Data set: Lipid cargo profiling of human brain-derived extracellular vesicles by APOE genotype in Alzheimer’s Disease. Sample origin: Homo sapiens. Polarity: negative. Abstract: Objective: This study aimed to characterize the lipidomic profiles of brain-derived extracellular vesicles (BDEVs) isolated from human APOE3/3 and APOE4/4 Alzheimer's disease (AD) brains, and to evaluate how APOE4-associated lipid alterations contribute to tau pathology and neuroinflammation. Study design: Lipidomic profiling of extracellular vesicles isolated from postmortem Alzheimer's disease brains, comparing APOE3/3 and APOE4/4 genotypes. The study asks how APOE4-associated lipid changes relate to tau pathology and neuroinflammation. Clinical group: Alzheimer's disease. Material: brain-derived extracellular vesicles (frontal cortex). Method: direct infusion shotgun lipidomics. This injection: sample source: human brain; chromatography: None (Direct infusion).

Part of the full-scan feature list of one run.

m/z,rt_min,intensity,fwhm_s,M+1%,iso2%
714.501,2.95,1.1e5,28,-,-
839.600,2.95,8.8e4,22,-,-
810.565,2.96,2.2e5,16,-,-
792.553,2.96,1.3e5,7,-,-
850.667,2.96,1.1e5,30,-,-
752.558,2.96,9.8e4,4,-,-
912.570,2.96,9.5e4,25,-,-
790.504,2.96,8.8e4,9,-,-
697.611,2.98,9.4e4,37,-,-
710.472,2.98,9.4e4,16,-,-
840.574,3.01,2.5e5,6,-,-
740.012,3.01,1.5e5,27,-,-
619.417,3.01,1.5e5,15,-,-
798.532,3.01,1.1e5,16,-,-
752.560,3.01,1.0e5,4,-,-
900.626,3.01,9.6e4,39,-,-
914.641,3.01,9.0e4,19,-,-
792.554,3.03,1.5e5,18,-,-
594.380,3.04,9.9e4,10,-,-
954.844,3.04,8.9e4,31,-,-
739.005,3.04,2.5e5,17,89,-
728.013,3.04,1.9e5,15,-,-
587.501,3.05,2.7e5,28,-,-
841.582,3.05,2.0e5,10,-,-
771.518,3.05,1.3e5,28,-,-
804.956,3.05,1.3e5,28,-,-
680.512,3.05,1.2e5,19,-,-
658.239,3.05,1.2e5,29,-,-
868.537,3.05,1.1e5,21,-,-
828.515,3.05,1.1e5,14,-,-
627.477,3.05,1.0e5,7,-,-
761.495,3.05,8.9e4,11,-,-
862.556,3.06,2.1e5,19,-,-
776.560,3.06,2.0e5,20,-,-
811.570,3.06,1.4e5,26,-,-
911.566,3.06,1.4e5,19,-,-
630.208,3.06,1.2e5,6,-,-
847.534,3.06,1.2e5,8,-,-
751.509,3.06,1.2e5,20,-,-
904.656,3.06,1.1e5,9,-,-
865.656,3.06,1.0e5,29,-,-
752.560,3.06,9.4e4,3,-,-
853.509,3.06,9.0e4,12,-,-
859.532,3.07,1.8e5,13,-,-
674.486,3.07,1.3e5,12,-,-
868.953,3.07,1.1e5,27,-,-
760.488,3.07,8.9e4,5,-,-
630.552,3.08,9.3e4,12,-,-
715.004,3.08,9.0e4,19,-,-
619.918,3.10,1.1e5,18,-,-
947.515,3.13,8.6e4,4,-,-
798.564,3.14,1.5e5,11,-,-
743.544,3.14,1.3e5,12,-,-
902.550,3.14,1.2e5,4,-,-
780.570,3.14,1.1e5,20,-,-
918.636,3.15,2.9e5,19,-,-
748.990,3.15,1.5e5,3,-,-
780.533,3.15,1.4e5,13,-,-
908.643,3.15,1.3e5,21,-,-
879.609,3.15,1.1e5,29,-,-
701.533,3.15,1.1e5,19,-,-
609.951,3.15,1.1e5,4,-,-
786.568,3.16,2.2e5,28,-,-
821.536,3.16,1.3e5,7,-,-
886.510,3.16,1.1e5,23,-,-
752.561,3.16,9.9e4,6,-,-
830.552,3.16,8.9e4,17,-,-
846.530,3.19,2.1e5,8,-,-
941.807,3.20,2.9e5,7,-,-
775.534,3.20,2.1e5,28,-,-
886.608,3.20,1.6e5,28,-,-
882.514,3.20,1.4e5,23,-,-
584.519,3.20,1.2e5,12,-,-
826.491,3.20,9.9e4,21,-,-
831.539,3.20,9.8e4,7,-,-
842.935,3.20,9.5e4,19,-,-
659.948,3.20,9.2e4,18,-,-
749.534,3.21,2.3e5,8,-,-
856.537,3.21,1.2e5,30,-,-
870.515,3.21,1.0e5,9,-,-
606.379,3.21,9.1e4,25,-,-
795.598,3.22,1.4e5,8,-,-
807.504,3.22,1.1e5,8,-,-
752.556,3.22,1.0e5,8,-,-
854.584,3.22,1.0e5,14,-,-
820.547,3.22,9.2e4,19,-,-
864.651,3.23,1.5e5,7,-,-
859.530,3.25,1.5e5,6,-,-
748.487,3.25,1.3e5,8,-,-
796.601,3.25,8.7e4,15,-,-
713.495,3.26,2.4e5,9,-,-
711.981,3.26,1.8e5,4,-,-
792.555,3.26,1.7e5,16,-,-
630.552,3.26,1.1e5,4,-,-
797.518,3.26,1.0e5,28,-,-
885.505,3.26,8.9e4,43,-,-
897.570,3.26,8.9e4,9,-,-
840.575,3.27,2.8e5,17,-,-
749.494,3.27,2.7e5,4,-,-
670.592,3.27,1.1e5,28,-,-
